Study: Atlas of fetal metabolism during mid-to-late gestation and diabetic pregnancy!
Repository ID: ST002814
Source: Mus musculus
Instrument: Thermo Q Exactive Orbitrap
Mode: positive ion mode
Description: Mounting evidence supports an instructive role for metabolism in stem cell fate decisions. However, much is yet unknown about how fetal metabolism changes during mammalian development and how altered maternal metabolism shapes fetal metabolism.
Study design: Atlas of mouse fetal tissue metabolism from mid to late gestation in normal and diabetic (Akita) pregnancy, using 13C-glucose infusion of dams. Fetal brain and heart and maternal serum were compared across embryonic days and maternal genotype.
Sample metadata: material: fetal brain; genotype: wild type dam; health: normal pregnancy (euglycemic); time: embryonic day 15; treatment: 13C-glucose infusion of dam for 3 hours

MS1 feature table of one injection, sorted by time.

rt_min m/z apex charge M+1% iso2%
9.26 299.3045 2.0e4 - - -
9.26 193.9876 1.9e4 - - -
9.26 192.9869 1.9e4 - - -
9.26 235.0795 1.9e4 - - -
9.26 500.0214 1.8e4 - - -
9.26 218.1238 1.5e4 - - -
9.26 408.1054 1.5e4 - - -
9.32 231.0104 1.6e5 - - -
9.32 303.0464 4.1e4 - - -
9.32 246.9844 3.3e4 - - -
9.32 122.0811 2.9e4 - - -
9.32 321.0571 2.4e4 - - -
9.32 193.1330 2.0e4 - - -
9.32 198.9428 2.0e4 - - -
9.32 346.1234 1.8e4 - - -
9.37 333.0584 1.4e5 1 8 -
9.37 292.1322 1.2e5 - - -
9.37 316.0318 8.1e4 - - -
9.37 293.1356 7.8e4 - - -
9.37 428.0777 3.6e4 - - -
9.37 665.0371 3.3e4 - - -
9.37 338.0136 3.3e4 - - -
9.37 294.1391 2.8e4 - - -
9.37 595.0626 2.1e4 - - -
9.37 205.1178 2.0e4 - - -
9.42 590.1069 2.3e5 1 21 11
9.42 587.0968 2.1e5 1 50 -
9.42 226.0550 2.1e5 1 6 -
9.42 586.0933 2.0e5 - - -
9.42 212.1073 1.3e5 - - -
9.42 589.1035 8.3e4 - - -
9.42 589.0423 5.9e4 - - -
9.42 319.1597 2.7e4 - - -
9.42 250.0374 2.6e4 - - -
9.42 186.0157 2.6e4 - - -
9.42 296.0600 2.5e4 - - -
9.42 298.0216 2.3e4 - - -
9.42 502.9845 2.2e4 - - -
9.42 567.0595 1.6e4 - - -
9.42 343.1910 1.4e4 - - -
9.42 134.0809 1.3e4 - - -
9.42 137.1322 1.1e4 - - -
9.42 151.0862 8.9e3 - - -
9.47 256.1646 1.3e5 - - -
9.47 427.0937 7.4e4 - - -
9.47 212.0730 4.5e4 - - -
9.47 212.1111 3.8e4 - - -
9.47 725.9234 3.6e4 - - -
9.47 366.0952 3.4e4 - - -
9.47 337.1704 2.6e4 - - -
9.47 168.0685 2.3e4 - - -
9.47 365.1290 1.7e4 - - -
9.47 139.0499 1.4e4 - - -
9.47 408.0179 1.3e4 - - -
9.47 145.1332 1.2e4 - - -
9.47 270.1804 1.1e4 - - -
9.47 289.1131 9.8e3 - - -
9.47 452.3201 9.5e3 - - -
9.53 205.1542 1.3e5 1 12 -
9.53 260.0522 6.5e4 - - -
9.53 180.0440 5.8e4 - - -
9.53 605.9775 4.6e4 - - -
9.53 681.2098 3.6e4 - - -
9.53 318.1762 3.3e4 - - -
9.53 649.0197 2.8e4 - - -
9.53 538.0818 2.7e4 - - -
9.53 595.9341 2.6e4 - - -
9.53 214.9704 2.4e4 - - -
9.53 97.0277 1.5e4 - - -
9.53 647.9329 1.4e4 - - -
9.53 229.1987 1.3e4 - - -
9.53 182.0233 1.2e4 - - -
9.53 282.2206 1.0e4 - - -
9.53 318.1537 9.8e3 - - -
9.53 200.1640 9.1e3 - - -
9.58 139.0175 1.9e5 - - -
9.58 212.0839 1.8e5 - - -
9.58 710.0758 1.4e5 - - -
9.58 621.5674 1.3e5 - - -
9.58 546.9973 1.2e5 1 27 15
9.58 627.9465 9.6e4 1 28 24
9.58 348.0689 7.1e4 - - -
9.58 513.0181 7.0e4 1 24 -
9.58 709.6461 5.8e4 1 39 -
9.58 327.5954 5.3e4 - - -
9.58 212.1357 4.9e4 - - -
9.58 313.1744 4.4e4 - - -
9.58 596.1849 4.1e4 - - -
9.58 97.9915 4.0e4 - - -
9.58 828.4213 3.9e4 - - -
9.58 246.1328 2.7e4 - - -
9.58 912.0024 2.6e4 - - -
9.58 567.9675 2.5e4 - - -
9.58 426.9898 2.4e4 - - -
9.58 589.0076 2.3e4 - - -
9.58 680.9234 2.3e4 - - -
9.58 425.0444 2.2e4 - - -
9.58 365.2055 1.8e4 - - -
9.58 427.0512 1.5e4 - - -
9.58 280.1618 1.4e4 - - -
9.58 468.0041 1.4e4 - - -
9.58 288.9778 1.3e4 - - -
9.63 212.0121 1.9e5 - - -
9.63 709.9327 1.8e5 - - -
9.63 621.3168 1.8e5 - - -
9.63 621.4424 1.6e5 - - -
9.63 710.2189 1.3e5 - - -
9.63 621.1917 1.2e5 2 71 -
9.63 177.0502 1.1e5 - - -
9.63 136.0615 1.1e5 - - -
9.63 710.3621 1.0e5 - - -
9.63 213.0937 9.8e4 - - -
9.63 621.0661 7.4e4 - - -
9.63 212.0808 6.7e4 - - -
9.63 586.9746 5.5e4 - - -
9.63 383.2162 5.1e4 - - -
9.63 178.0535 4.7e4 - - -
9.63 621.8179 4.5e4 - - -
9.63 195.0874 4.5e4 - - -
9.63 621.9436 3.8e4 - - -
9.63 768.0303 3.6e4 - - -
9.63 179.0570 3.2e4 - - -
9.63 681.0663 2.3e4 - - -
9.63 338.0407 1.9e4 - - -
9.63 993.5032 1.9e4 - - -
9.63 576.0135 1.9e4 - - -
9.63 681.3539 1.6e4 - - -
9.63 290.0715 1.6e4 - - -
9.63 426.0478 1.5e4 - - -
9.63 719.0881 1.5e4 - - -
9.63 246.0359 1.5e4 - - -
9.63 590.9864 1.4e4 - - -
9.63 128.0704 1.4e4 - - -
9.63 157.0281 1.4e4 - - -
9.63 195.9766 1.2e4 - - -
9.63 118.0521 1.1e4 - - -
9.68 261.0362 2.3e5 1 20 17
9.68 212.0860 1.6e5 - - -
9.68 709.7894 1.3e5 - - -
9.68 319.1125 1.1e5 - - -
9.68 284.0827 1.0e5 - - -
9.68 225.0152 9.7e4 1 26 -
9.68 281.0727 7.2e4 - - -
9.68 710.5055 4.7e4 - - -
9.68 184.0076 4.1e4 - - -
9.68 750.0669 3.4e4 - - -
9.68 596.0595 3.1e4 - - -
9.68 484.2749 2.8e4 - - -
9.68 282.0761 2.7e4 - - -
9.68 249.0458 2.3e4 - - -
9.68 244.0291 2.2e4 - - -
9.68 228.0255 2.1e4 - - -
9.68 417.1601 1.7e4 - - -
9.68 98.9840 1.5e4 - - -
9.68 207.0051 1.3e4 - - -
9.68 165.0673 1.2e4 - - -
9.73 277.1021 1.6e5 1 15 -
9.73 529.9856 7.8e4 - - -
9.73 283.0180 6.3e4 1 24 -
9.73 744.0802 6.2e4 1 33 -
9.73 551.9505 4.6e4 - - -
9.73 462.1930 3.1e4 - - -
9.73 827.9195 2.8e4 3 154 -
9.73 262.1385 2.7e4 - - -
9.73 145.0968 2.5e4 - - -
9.73 596.3104 2.0e4 - - -
9.73 828.7552 1.8e4 - - -
9.73 289.0380 1.4e4 - - -
9.73 265.0493 1.1e4 - - -
9.73 240.1701 1.0e4 - - -
9.78 290.1448 7.5e4 - - -
9.78 221.1486 4.5e4 - - -
9.78 409.0662 1.9e4 - - -
9.78 258.6620 1.7e4 - - -
9.78 175.0825 1.2e4 - - -
9.78 351.0677 1.2e4 - - -
9.78 567.9292 1.2e4 - - -
9.78 195.0647 9.2e3 - - -
9.84 304.1604 1.5e5 1 19 -
9.84 276.1545 1.1e5 1 15 -
9.84 252.1433 6.0e4 - - -
9.84 265.0552 4.6e4 - - -
9.84 386.2305 2.5e4 - - -
9.84 649.9290 2.0e4 - - -
9.84 257.1681 1.8e4 - - -
9.84 452.1494 1.5e4 - - -
9.84 206.1020 1.1e4 - - -
9.89 336.1388 1.7e5 1 15 -
9.89 609.1866 1.2e5 - - -
9.89 516.1841 1.0e5 1 20 -
9.89 488.1623 9.4e4 1 21 -
9.89 350.1544 8.7e4 - - -
9.89 287.0864 8.3e4 - - -
9.89 133.1244 8.1e4 - - -
9.89 290.0972 7.7e4 - - -
9.89 228.1951 6.4e4 - - -
9.89 647.1424 5.8e4 - - -
9.89 424.1546 5.2e4 - - -
9.89 812.0909 4.4e4 - - -
9.89 322.1231 4.3e4 - - -
